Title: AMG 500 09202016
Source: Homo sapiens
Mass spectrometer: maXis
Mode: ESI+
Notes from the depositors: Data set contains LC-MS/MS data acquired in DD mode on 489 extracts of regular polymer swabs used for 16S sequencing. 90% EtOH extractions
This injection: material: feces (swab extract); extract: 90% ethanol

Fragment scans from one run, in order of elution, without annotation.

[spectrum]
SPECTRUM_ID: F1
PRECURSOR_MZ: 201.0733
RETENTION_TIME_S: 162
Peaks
89.0540 <60>
110.0962 <67>
125.9661 <70>
132.0818 <58>
159.9734 <63>
172.0850 <74>
174.1667 <70>
176.9725 <104>
198.0808 <76>
201.0737 <1000>

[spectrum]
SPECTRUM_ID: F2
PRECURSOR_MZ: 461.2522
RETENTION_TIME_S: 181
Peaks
89.0602 <587>
91.0526 <961>
131.0891 <646>
147.1195 <917>
161.1328 <650>
207.1347 <777>
365.1781 <622>
407.2237 <1000>
425.2334 <830>
459.2887 <602>

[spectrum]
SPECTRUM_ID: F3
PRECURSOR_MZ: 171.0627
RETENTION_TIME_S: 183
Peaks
96.0857 <29>
100.0110 <26>
112.9569 <24>
113.9632 <32>
141.0737 <23>
152.1198 <38>
153.1028 <33>
157.8970 <21>
157.9932 <30>
171.0621 <1000>

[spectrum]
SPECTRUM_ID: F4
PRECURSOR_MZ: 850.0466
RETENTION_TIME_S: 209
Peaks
175.9910 <43>
245.9382 <135>
246.9217 <42>
319.9344 <48>
543.9585 <44>
563.9680 <48>
675.9794 <101>
808.0004 <1000>
809.0034 <202>
850.0486 <121>

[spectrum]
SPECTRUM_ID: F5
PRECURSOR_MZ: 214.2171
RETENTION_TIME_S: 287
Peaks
82.0288 <6>
85.1003 <17>
93.0721 <6>
102.0902 <5>
105.0488 <6>
127.9812 <5>
186.1707 <6>
197.0198 <7>
214.2172 <1000>

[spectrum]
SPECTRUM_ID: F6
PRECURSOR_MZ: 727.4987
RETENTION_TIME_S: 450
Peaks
117.0891 <25>
227.1964 <37>
228.2069 <28>
413.2498 <33>
457.2777 <25>
501.3028 <133>
502.3118 <32>
529.3303 <25>
724.5364 <34>
727.4957 <1000>

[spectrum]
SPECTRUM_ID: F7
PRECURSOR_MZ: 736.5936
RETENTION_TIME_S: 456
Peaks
143.1066 <65>
199.1656 <28>
227.2009 <286>
228.2050 <51>
255.2318 <43>
311.2953 <87>
312.2977 <37>
367.3607 <46>
734.5033 <24>
736.5929 <1000>

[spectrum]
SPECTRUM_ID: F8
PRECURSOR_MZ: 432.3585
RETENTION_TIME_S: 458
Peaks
98.9838 <1000>
116.9943 <188>
151.0741 <33>
152.0835 <29>
164.0833 <44>
189.0904 <21>
191.1068 <146>
192.1112 <26>
430.3768 <38>
432.3595 <40>

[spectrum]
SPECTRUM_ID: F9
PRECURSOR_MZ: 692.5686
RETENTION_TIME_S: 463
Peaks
143.1074 <22>
189.0913 <13>
199.1715 <18>
227.2014 <349>
228.2048 <48>
229.2123 <12>
283.2662 <21>
311.2958 <32>
552.5332 <18>
692.5683 <1000>

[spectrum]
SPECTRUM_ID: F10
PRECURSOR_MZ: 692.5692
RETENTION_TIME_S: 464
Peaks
143.1078 <26>
199.1676 <17>
227.2004 <359>
228.2013 <27>
255.2316 <21>
283.2639 <28>
311.2960 <55>
552.5412 <12>
689.4582 <12>
692.5673 <1000>

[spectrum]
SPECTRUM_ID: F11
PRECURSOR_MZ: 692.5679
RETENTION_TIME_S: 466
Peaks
85.1017 <54>
143.1060 <60>
199.1725 <57>
227.2015 <432>
228.2048 <86>
255.2306 <48>
283.2599 <74>
311.2968 <105>
552.5358 <56>
692.5675 <1000>

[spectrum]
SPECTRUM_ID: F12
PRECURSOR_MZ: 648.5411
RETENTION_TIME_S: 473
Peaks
135.1162 <32>
143.1101 <34>
227.2006 <474>
228.2037 <98>
264.2705 <143>
265.2703 <44>
283.2615 <26>
311.2914 <41>
632.6370 <60>
648.5427 <1000>

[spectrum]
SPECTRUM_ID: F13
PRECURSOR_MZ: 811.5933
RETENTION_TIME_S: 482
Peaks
171.1366 <20>
199.1708 <99>
200.1714 <31>
309.2781 <75>
310.2841 <39>
311.2918 <31>
807.6436 <44>
808.6484 <129>
809.6601 <64>
811.5927 <1000>

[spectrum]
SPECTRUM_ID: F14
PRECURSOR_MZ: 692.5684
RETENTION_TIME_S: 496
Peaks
197.1153 <31>
199.1700 <289>
227.2016 <857>
228.2041 <151>
255.2322 <1000>
256.2357 <139>
282.2774 <35>
283.2616 <354>
284.2653 <58>
692.5666 <296>

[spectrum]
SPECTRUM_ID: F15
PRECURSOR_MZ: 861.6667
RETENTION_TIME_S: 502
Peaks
227.2008 <1000>
228.2043 <118>
309.2788 <804>
310.2820 <172>
311.2891 <16>
353.3071 <17>
857.6315 <161>
858.6343 <144>
859.6374 <39>

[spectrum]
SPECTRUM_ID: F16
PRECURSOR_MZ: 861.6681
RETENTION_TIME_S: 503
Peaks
227.2014 <1000>
228.2027 <171>
283.2625 <27>
309.2785 <938>
310.2836 <172>
311.2850 <31>
353.3097 <31>
857.6333 <199>
858.6368 <145>
859.6426 <34>

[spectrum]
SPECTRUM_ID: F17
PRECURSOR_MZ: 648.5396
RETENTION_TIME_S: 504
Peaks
81.0690 <20>
199.1683 <44>
227.2009 <1000>
228.2046 <153>
255.2324 <982>
256.2370 <143>
257.2382 <31>
264.2723 <25>
283.2612 <43>
648.5386 <118>

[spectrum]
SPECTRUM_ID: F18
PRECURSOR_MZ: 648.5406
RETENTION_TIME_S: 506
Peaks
199.1310 <178>
199.1684 <365>
200.1729 <67>
227.2011 <906>
228.2058 <94>
255.2327 <1000>
256.2315 <219>
264.2717 <109>
283.2637 <212>
648.5502 <141>

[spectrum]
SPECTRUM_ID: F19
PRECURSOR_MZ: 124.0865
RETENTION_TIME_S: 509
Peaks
123.0911 <106>
123.9661 <66>
124.0484 <74>
124.0856 <1000>

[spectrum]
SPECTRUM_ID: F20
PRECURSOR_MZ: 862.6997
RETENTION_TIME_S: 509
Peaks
85.0995 <21>
117.0926 <24>
199.1685 <24>
227.2002 <191>
283.2605 <26>
309.2792 <195>
310.2788 <43>
311.2969 <43>
858.6425 <25>
862.7004 <1000>

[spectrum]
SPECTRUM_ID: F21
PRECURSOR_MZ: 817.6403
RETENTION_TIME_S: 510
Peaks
95.0854 <11>
227.2005 <1000>
228.2043 <137>
271.2279 <21>
309.2792 <850>
310.2815 <170>
311.2905 <28>
813.6061 <197>
814.6110 <216>
815.6174 <63>

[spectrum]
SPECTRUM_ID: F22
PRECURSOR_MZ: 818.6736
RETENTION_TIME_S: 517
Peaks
227.2010 <170>
228.2034 <62>
283.2654 <29>
309.2798 <112>
311.2938 <72>
312.2986 <35>
313.3113 <25>
814.6061 <49>
816.7280 <132>
818.6722 <1000>

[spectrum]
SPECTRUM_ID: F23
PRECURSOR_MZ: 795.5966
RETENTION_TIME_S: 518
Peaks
227.2004 <49>
228.2037 <21>
283.2615 <6>
309.2783 <34>
310.2823 <29>
311.2877 <6>
791.6415 <24>
792.6533 <47>
793.6531 <278>
795.5963 <1000>

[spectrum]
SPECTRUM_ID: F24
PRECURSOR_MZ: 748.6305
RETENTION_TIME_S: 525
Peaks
227.2019 <595>
228.2038 <111>
255.2309 <30>
283.2638 <113>
309.2785 <475>
310.2821 <80>
311.2918 <18>
746.5483 <21>
746.6133 <166>
748.6296 <1000>

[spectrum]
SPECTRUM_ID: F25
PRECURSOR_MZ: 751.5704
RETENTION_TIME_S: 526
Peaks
227.2003 <24>
228.2058 <8>
309.2793 <15>
310.2847 <14>
747.6180 <6>
748.6311 <50>
749.6304 <29>
751.5704 <1000>

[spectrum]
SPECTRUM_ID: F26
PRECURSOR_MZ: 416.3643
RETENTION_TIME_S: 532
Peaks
122.0718 <28>
123.0794 <37>
135.0795 <26>
150.0674 <96>
151.0749 <630>
152.0805 <82>
177.0901 <79>
191.1067 <140>
205.1235 <70>
416.3652 <1000>

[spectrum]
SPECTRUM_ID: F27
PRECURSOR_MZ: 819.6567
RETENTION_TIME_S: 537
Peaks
227.2006 <1000>
228.2042 <121>
255.2318 <389>
256.2354 <64>
283.2635 <362>
284.2666 <66>
311.2951 <913>
312.2975 <169>
313.3011 <15>
355.3194 <11>

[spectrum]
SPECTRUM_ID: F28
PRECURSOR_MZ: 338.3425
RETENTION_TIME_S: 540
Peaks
81.0685 <216>
83.0860 <588>
85.1030 <260>
125.1339 <216>
142.1250 <314>
155.0665 <201>
176.0934 <314>
219.2094 <177>
303.3101 <196>
338.3394 <1000>

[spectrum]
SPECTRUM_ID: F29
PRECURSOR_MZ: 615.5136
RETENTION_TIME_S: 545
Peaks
105.0005 <211>
123.0125 <137>
227.2013 <910>
228.2036 <107>
255.2311 <585>
256.2338 <80>
283.2638 <1000>
284.2681 <208>
345.2074 <126>
429.3064 <88>

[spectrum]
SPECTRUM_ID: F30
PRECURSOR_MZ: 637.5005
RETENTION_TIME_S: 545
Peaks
250.2519 <82>
264.2692 <449>
265.2694 <97>
282.2768 <75>
283.2652 <75>
309.2765 <53>
618.6207 <198>
634.5743 <145>
635.5788 <57>
637.5009 <1000>

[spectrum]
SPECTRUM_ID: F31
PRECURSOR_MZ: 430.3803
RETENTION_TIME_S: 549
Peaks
121.0652 <67>
122.0730 <70>
137.0956 <114>
164.0827 <157>
165.0916 <1000>
166.0951 <73>
177.0950 <65>
205.1225 <67>
289.2185 <48>
430.3816 <772>

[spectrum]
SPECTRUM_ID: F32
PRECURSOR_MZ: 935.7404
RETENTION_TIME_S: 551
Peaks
89.0581 <13>
255.2320 <189>
256.2358 <27>
283.2639 <1000>
284.2660 <220>
285.2668 <20>
311.2928 <107>
312.3005 <34>
327.2920 <15>
339.3219 <13>

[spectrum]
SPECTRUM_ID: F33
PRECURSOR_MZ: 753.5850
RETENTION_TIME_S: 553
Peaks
227.2069 <5>
255.2329 <21>
264.2791 <5>
283.2642 <9>
284.2630 <10>
749.6376 <8>
750.6446 <8>
751.4839 <7>
753.5846 <1000>

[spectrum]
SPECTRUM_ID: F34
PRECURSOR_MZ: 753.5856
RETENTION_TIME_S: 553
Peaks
255.2334 <11>
283.2647 <11>
284.2652 <6>
309.2740 <5>
750.6445 <7>
753.5859 <1000>

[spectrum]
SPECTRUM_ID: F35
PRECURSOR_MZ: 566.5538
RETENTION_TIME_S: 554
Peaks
266.2812 <147>
282.2776 <227>
283.2631 <134>
284.2984 <475>
285.2972 <123>
303.3069 <129>
310.3159 <106>
548.5424 <1000>
549.5408 <374>
566.5515 <412>

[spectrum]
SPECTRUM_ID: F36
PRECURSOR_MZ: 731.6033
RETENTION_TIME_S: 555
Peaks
83.0861 <36>
227.2015 <740>
228.2030 <74>
255.2330 <553>
256.2321 <101>
283.2638 <467>
284.2669 <51>
311.2967 <1000>
312.2990 <148>
313.2918 <24>

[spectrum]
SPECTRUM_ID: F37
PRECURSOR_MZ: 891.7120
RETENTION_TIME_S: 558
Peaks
255.2313 <80>
256.2375 <20>
283.2625 <1000>
284.2663 <151>
285.2708 <16>
311.2939 <107>
327.2895 <12>

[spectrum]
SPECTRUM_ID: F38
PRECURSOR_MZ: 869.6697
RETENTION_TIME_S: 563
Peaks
283.2616 <81>
284.2675 <63>
285.2674 <9>
533.2571 <21>
593.2757 <19>
594.2727 <12>
865.7100 <49>
866.6765 <11>
866.7328 <7>
869.6684 <1000>

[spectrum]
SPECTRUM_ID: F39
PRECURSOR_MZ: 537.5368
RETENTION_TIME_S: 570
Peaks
239.2382 <18>
281.2975 <410>
282.2798 <1000>
283.2833 <259>
299.3063 <771>
300.3120 <105>
301.3122 <16>
327.3351 <29>
519.5209 <41>
537.5386 <738>

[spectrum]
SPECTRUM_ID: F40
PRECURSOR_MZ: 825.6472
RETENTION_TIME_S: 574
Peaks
283.2656 <45>
284.2695 <18>
289.2951 <6>
311.3000 <8>
569.4055 <14>
737.2525 <7>
821.6987 <27>
822.6973 <15>
823.7080 <11>
825.6439 <1000>

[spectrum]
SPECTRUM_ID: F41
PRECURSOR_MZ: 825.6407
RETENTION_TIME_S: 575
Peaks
157.1027 <6>
283.2668 <21>
284.2650 <23>
285.2703 <9>
309.2854 <7>
310.2814 <6>
443.3523 <7>
821.6750 <12>
823.0037 <10>
825.6421 <1000>

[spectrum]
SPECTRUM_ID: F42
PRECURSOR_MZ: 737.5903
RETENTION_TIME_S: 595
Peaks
202.1699 <18>
254.9728 <18>
255.2318 <28>
284.2674 <25>
305.1385 <18>
374.3420 <18>
438.2998 <22>
734.5202 <18>
735.4583 <44>
737.5872 <1000>

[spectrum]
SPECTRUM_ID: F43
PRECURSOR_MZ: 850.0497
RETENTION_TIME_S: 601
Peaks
243.9409 <62>
244.9248 <46>
245.9352 <120>
339.9408 <39>
675.9851 <69>
684.6627 <55>
693.9952 <35>
808.0015 <1000>
809.0028 <157>
850.0389 <132>

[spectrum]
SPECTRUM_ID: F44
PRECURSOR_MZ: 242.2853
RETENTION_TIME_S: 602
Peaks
81.0680 <123>
157.1049 <92>
242.2850 <1000>

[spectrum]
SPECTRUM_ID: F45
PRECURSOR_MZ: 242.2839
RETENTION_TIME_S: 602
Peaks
140.1080 <143>
143.0838 <164>
181.1576 <105>
189.8607 <167>
225.0977 <91>
242.2878 <1000>

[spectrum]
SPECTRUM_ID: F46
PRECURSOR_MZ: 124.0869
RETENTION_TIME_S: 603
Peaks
83.0595 <102>
124.0872 <1000>

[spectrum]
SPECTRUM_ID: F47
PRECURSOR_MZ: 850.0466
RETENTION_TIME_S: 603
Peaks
175.1316 <63>
245.9357 <119>
319.9356 <50>
563.9665 <44>
675.9952 <70>
684.6561 <52>
808.0012 <1000>
809.0050 <150>
810.0078 <45>
850.0469 <126>

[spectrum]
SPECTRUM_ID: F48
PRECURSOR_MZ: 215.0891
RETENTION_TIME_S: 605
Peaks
130.0479 <94>
133.0764 <99>
133.1000 <86>
159.0957 <116>
174.1859 <121>
175.0968 <75>
208.9244 <59>
215.0908 <1000>

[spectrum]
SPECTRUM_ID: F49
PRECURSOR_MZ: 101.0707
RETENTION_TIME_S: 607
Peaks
83.0850 <106>
101.0700 <1000>

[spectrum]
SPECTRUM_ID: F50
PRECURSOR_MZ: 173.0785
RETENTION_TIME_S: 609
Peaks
102.9507 <60>
119.0546 <55>
134.0572 <82>
134.1471 <51>
148.9785 <68>
173.0770 <1000>

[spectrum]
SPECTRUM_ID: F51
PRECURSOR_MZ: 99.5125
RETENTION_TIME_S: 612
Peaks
74.9376 <47>
87.0066 <150>
88.0023 <329>
88.9983 <72>
89.9503 <58>
96.0091 <432>
97.0091 <1000>
98.0055 <222>

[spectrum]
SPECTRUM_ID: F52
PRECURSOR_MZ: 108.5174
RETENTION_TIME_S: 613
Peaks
86.0071 <128>
90.9986 <133>
96.0090 <133>
97.0091 <529>
97.9484 <122>
98.0119 <315>
103.9613 <120>
105.0113 <148>
106.0151 <1000>
107.0156 <247>

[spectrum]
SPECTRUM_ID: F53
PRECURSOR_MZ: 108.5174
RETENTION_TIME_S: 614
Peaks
74.9403 <194>
87.0046 <375>
88.0068 <147>
95.0107 <483>
96.0083 <224>
97.0107 <694>
98.0115 <961>
101.8692 <207>
105.0130 <164>
106.0138 <1000>

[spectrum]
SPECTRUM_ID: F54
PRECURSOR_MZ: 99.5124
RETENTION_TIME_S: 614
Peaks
87.0027 <92>
88.0034 <122>
88.0207 <19>
92.9461 <15>
94.0967 <15>
96.0087 <162>
97.0100 <1000>
97.1038 <18>
98.0064 <117>

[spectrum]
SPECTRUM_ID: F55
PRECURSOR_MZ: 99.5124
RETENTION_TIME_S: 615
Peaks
74.9369 <26>
87.0020 <82>
88.0052 <78>
88.0896 <22>
88.9915 <29>
92.9474 <22>
96.0096 <415>
97.0097 <1000>
97.1032 <22>
98.0079 <78>

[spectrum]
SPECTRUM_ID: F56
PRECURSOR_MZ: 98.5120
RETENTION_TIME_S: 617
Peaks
86.0063 <46>
87.0044 <463>
87.1053 <43>
88.0054 <49>
88.0249 <37>
90.9457 <79>
95.0110 <132>
95.0290 <43>
96.0090 <1000>
97.0090 <152>

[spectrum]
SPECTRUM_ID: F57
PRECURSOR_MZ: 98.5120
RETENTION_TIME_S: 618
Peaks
82.9774 <24>
86.0062 <52>
87.0035 <286>
88.0199 <29>
89.9497 <37>
90.9482 <55>
95.0115 <40>
95.0339 <12>
96.0094 <1000>
97.0107 <58>

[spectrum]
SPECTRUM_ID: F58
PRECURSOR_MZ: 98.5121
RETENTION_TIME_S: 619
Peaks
86.0096 <70>
87.0036 <414>
88.0018 <37>
89.9669 <30>
90.9474 <46>
95.0129 <59>
95.0325 <31>
95.9798 <34>
96.0088 <1000>
97.0095 <31>

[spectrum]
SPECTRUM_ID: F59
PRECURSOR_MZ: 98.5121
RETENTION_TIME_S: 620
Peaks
86.0070 <68>
87.0045 <768>
88.0029 <26>
90.9490 <46>
95.0096 <59>
96.0087 <1000>
97.0086 <62>

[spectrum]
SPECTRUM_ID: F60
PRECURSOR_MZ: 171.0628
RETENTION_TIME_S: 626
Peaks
107.9502 <83>
125.9588 <107>
130.9657 <71>
131.9737 <81>
139.9625 <83>
146.9600 <65>
148.9777 <256>
153.9701 <62>
159.9708 <123>
171.0633 <1000>

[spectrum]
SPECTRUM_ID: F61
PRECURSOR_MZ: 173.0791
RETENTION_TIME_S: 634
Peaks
125.9627 <124>
148.9769 <305>
149.9407 <71>
149.9568 <58>
150.0161 <79>
150.9795 <58>
151.9631 <47>
167.9519 <71>
167.9693 <48>
173.0779 <1000>

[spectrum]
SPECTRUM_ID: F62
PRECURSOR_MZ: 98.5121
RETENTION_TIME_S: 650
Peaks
86.0067 <215>
86.0695 <31>
87.0057 <500>
90.9482 <229>
95.0104 <168>
96.0087 <1000>

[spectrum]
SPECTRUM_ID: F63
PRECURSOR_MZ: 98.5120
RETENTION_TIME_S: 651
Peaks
74.9529 <22>
86.8741 <39>
86.9812 <28>
87.0040 <708>
88.9528 <34>
90.9461 <69>
92.9938 <28>
95.0103 <79>
96.0090 <1000>
97.0038 <30>

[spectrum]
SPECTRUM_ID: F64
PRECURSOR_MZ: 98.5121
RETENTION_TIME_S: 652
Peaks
74.9510 <34>
77.9977 <34>
86.0075 <42>
87.0041 <392>
90.9476 <71>
95.0144 <86>
96.0090 <1000>

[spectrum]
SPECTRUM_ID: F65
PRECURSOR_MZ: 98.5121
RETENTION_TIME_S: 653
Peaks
74.9490 <48>
77.9704 <57>
86.0112 <64>
87.0042 <543>
87.0294 <67>
90.9488 <95>
95.0125 <88>
96.0098 <1000>
96.0936 <72>

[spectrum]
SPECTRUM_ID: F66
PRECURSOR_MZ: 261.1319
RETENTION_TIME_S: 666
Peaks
101.8869 <138>
131.9729 <87>
158.9682 <117>
169.9973 <93>
179.9656 <153>
190.9599 <99>
213.8887 <90>
214.9260 <150>
249.9112 <120>
261.1331 <1000>

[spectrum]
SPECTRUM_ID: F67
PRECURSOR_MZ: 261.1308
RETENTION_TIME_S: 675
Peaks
87.9605 <50>
145.9689 <69>
169.9274 <60>
184.9565 <73>
199.1719 <108>
204.9528 <51>
214.9249 <57>
240.9138 <48>
259.1143 <106>
261.1289 <1000>

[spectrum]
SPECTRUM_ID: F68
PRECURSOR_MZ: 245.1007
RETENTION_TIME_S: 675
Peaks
108.0465 <126>
118.9642 <100>
146.9592 <76>
155.9693 <126>
192.0087 <71>
201.0120 <106>
220.0197 <74>
245.0995 <1000>

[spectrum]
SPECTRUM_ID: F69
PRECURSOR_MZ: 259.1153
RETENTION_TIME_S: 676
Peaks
98.0975 <58>
109.0971 <58>
132.9814 <60>
149.0123 <48>
164.9855 <60>
185.0252 <48>
195.1776 <76>
199.9547 <69>
257.0922 <48>
259.1145 <1000>

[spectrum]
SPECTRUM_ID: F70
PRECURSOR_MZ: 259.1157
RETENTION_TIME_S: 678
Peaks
135.0996 <137>
136.9689 <167>
188.9180 <81>
211.9595 <137>
214.9301 <89>
231.0653 <78>
239.0745 <174>
240.9021 <119>
259.1175 <1000>

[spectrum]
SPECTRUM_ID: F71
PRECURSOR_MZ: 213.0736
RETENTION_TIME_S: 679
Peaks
89.0600 <188>
105.0408 <93>
129.0558 <115>
131.9297 <123>
149.9415 <188>
151.0887 <115>
181.8888 <109>
195.0837 <210>
195.1234 <210>
213.0742 <1000>

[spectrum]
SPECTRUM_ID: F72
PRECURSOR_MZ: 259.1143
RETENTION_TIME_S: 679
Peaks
81.0717 <415>
162.9832 <1000>
164.8011 <659>
205.1196 <683>
221.2261 <878>
224.0305 <537>
240.9359 <854>
241.8625 <512>

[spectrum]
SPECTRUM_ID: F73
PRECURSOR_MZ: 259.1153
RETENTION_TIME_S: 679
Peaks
134.9936 <19>
142.0609 <35>
194.9565 <53>
198.9662 <50>
226.0610 <39>
257.1017 <53>
259.1143 <1000>

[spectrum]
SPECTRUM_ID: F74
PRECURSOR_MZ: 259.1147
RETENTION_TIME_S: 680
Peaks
83.0609 <84>
175.1368 <52>
191.0921 <61>
217.9324 <84>
223.9476 <80>
227.9588 <98>
229.9116 <70>
230.9511 <75>
240.0409 <80>
259.1147 <1000>

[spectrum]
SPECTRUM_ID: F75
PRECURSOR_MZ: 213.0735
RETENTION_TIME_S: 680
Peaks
89.0364 <116>
89.0577 <108>
90.9008 <71>
133.0869 <90>
149.9418 <257>
172.9607 <124>
177.1050 <103>
190.9793 <153>
195.1250 <177>
213.0710 <1000>

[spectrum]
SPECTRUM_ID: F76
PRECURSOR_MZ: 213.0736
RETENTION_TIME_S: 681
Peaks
89.0623 <91>
126.0920 <95>
149.9423 <193>
159.1187 <95>
167.9499 <95>
175.9809 <102>
181.0588 <135>
195.1269 <418>
196.1241 <102>
213.0738 <1000>

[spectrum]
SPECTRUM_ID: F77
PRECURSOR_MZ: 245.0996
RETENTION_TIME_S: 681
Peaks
83.0861 <123>
98.9862 <129>
107.9743 <116>
113.9609 <139>
133.9906 <90>
167.1110 <97>
200.0794 <71>
202.9973 <103>
243.0841 <123>
245.1008 <1000>

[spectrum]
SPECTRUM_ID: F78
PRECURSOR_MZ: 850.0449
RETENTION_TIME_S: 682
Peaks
236.9633 <51>
244.9245 <43>
245.9343 <102>
246.9185 <63>
248.9189 <48>
563.9674 <47>
675.9740 <97>
807.9991 <1000>
809.0048 <118>
850.0566 <105>

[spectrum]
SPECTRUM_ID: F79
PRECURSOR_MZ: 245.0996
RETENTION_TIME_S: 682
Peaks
81.0722 <154>
107.9739 <143>
141.0244 <189>
155.0459 <185>
170.9521 <93>
174.9922 <62>
203.9751 <108>
226.1456 <89>
245.1013 <1000>

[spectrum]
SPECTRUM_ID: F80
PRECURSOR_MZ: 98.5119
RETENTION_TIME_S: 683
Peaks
86.0067 <173>
87.0040 <385>
95.0122 <190>
96.0094 <1000>
96.0953 <153>

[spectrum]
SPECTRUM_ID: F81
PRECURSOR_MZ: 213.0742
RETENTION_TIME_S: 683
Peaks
125.9859 <136>
131.9302 <237>
145.0479 <108>
146.0448 <112>
146.9626 <159>
149.9427 <108>
168.9520 <108>
193.1136 <119>
195.1342 <139>
213.0732 <1000>

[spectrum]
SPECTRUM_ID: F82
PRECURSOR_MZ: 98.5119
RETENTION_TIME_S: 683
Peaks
87.0041 <571>
88.8845 <86>
90.9470 <134>
95.0125 <507>
96.0086 <1000>
97.0082 <146>

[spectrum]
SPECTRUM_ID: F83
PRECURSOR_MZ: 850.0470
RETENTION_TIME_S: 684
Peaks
175.9903 <38>
185.9496 <38>
243.9398 <63>
245.9389 <114>
543.9626 <61>
675.9854 <134>
808.0009 <1000>
808.9978 <142>
810.0018 <56>
850.0473 <135>

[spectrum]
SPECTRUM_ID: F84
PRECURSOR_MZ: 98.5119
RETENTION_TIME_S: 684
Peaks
87.0039 <990>
90.9463 <184>
95.0121 <85>
96.0097 <1000>
96.0709 <36>
96.1190 <60>

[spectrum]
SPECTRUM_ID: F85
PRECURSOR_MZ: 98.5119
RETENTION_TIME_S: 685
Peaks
86.0052 <200>
87.0035 <1000>
95.0103 <99>
96.0105 <537>

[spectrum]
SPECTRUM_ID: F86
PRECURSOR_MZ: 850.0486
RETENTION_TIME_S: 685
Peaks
175.9852 <37>
245.9375 <82>
246.9206 <58>
247.9362 <35>
263.9478 <35>
266.9292 <51>
675.9828 <138>
807.9993 <1000>
809.0058 <188>
850.0419 <139>

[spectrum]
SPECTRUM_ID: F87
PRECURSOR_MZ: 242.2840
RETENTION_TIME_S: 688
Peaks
84.0810 <101>
93.0591 <133>
114.0534 <101>
140.9521 <101>
155.9788 <119>
165.0701 <133>
179.1405 <83>
201.1903 <112>
225.1446 <101>
242.2873 <1000>

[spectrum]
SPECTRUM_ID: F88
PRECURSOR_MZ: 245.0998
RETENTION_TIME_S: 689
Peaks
122.0673 <84>
162.9007 <94>
178.1020 <69>
190.9864 <103>
216.1718 <109>
241.8060 <44>
245.0986 <1000>

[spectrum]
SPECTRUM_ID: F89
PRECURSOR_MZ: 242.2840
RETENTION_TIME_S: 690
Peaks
97.1013 <95>
116.9630 <68>
135.1168 <90>
167.9274 <138>
177.0155 <80>
196.0840 <36>
197.0617 <63>
199.1315 <75>
206.0059 <68>
242.2859 <1000>

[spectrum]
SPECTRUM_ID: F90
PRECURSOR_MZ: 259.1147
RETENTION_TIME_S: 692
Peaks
139.1419 <49>
159.0578 <61>
174.9573 <46>
185.1062 <39>
217.1086 <30>
236.8838 <35>
243.8944 <33>
257.1014 <43>
257.3036 <41>
259.1140 <1000>

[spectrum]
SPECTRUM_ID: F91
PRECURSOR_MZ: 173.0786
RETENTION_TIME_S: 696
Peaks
95.0884 <59>
173.0788 <1000>

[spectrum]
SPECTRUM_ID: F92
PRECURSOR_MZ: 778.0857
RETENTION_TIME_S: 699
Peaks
152.9975 <113>
241.9609 <107>
243.9426 <154>
320.9234 <69>
449.9551 <97>
561.9674 <125>
693.9946 <1000>
695.0006 <142>
695.9990 <68>
736.0298 <426>

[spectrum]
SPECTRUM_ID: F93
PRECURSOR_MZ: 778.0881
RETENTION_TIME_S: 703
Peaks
243.9431 <333>
245.9333 <82>
255.2341 <94>
317.9355 <82>
338.9290 <107>
561.9715 <107>
693.9951 <1000>
694.9917 <114>
736.0310 <163>
737.0439 <120>

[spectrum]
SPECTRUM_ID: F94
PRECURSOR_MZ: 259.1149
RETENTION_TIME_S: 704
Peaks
107.0730 <106>
186.1344 <106>
226.1974 <100>
233.9115 <60>
241.1514 <83>
249.2678 <157>
253.8823 <120>
259.1135 <1000>

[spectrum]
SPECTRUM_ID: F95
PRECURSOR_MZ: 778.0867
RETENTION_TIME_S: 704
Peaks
243.9431 <147>
244.9330 <87>
255.2318 <125>
541.9585 <86>
561.9815 <83>
579.9832 <78>
693.9905 <1000>
694.9942 <182>
735.9864 <73>
736.0549 <169>

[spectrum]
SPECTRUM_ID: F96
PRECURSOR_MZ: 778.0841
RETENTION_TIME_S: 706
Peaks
161.1189 <72>
175.1371 <87>
186.1241 <96>
243.9437 <130>
244.9228 <100>
561.9730 <137>
693.9905 <1000>
694.9920 <94>
736.0391 <353>
737.0402 <75>

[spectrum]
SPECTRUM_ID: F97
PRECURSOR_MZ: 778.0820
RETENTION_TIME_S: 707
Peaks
186.1272 <159>
233.1724 <95>
243.9433 <122>
245.9354 <107>
317.9405 <107>
449.9547 <131>
541.9786 <97>
693.9922 <1000>
694.9905 <149>
736.0375 <312>

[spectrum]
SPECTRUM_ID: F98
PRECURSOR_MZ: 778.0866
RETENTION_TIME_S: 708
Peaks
117.0894 <217>
175.1328 <147>
243.9426 <193>
246.9222 <127>
545.3774 <99>
693.9919 <1000>
694.9960 <121>
736.0413 <420>
775.5192 <100>
778.0885 <104>

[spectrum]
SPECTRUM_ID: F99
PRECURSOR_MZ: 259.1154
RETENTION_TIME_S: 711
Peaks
198.0950 <70>
243.8938 <62>
259.1129 <1000>

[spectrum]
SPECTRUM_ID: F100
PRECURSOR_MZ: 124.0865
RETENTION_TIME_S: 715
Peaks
123.0931 <130>
124.0870 <1000>
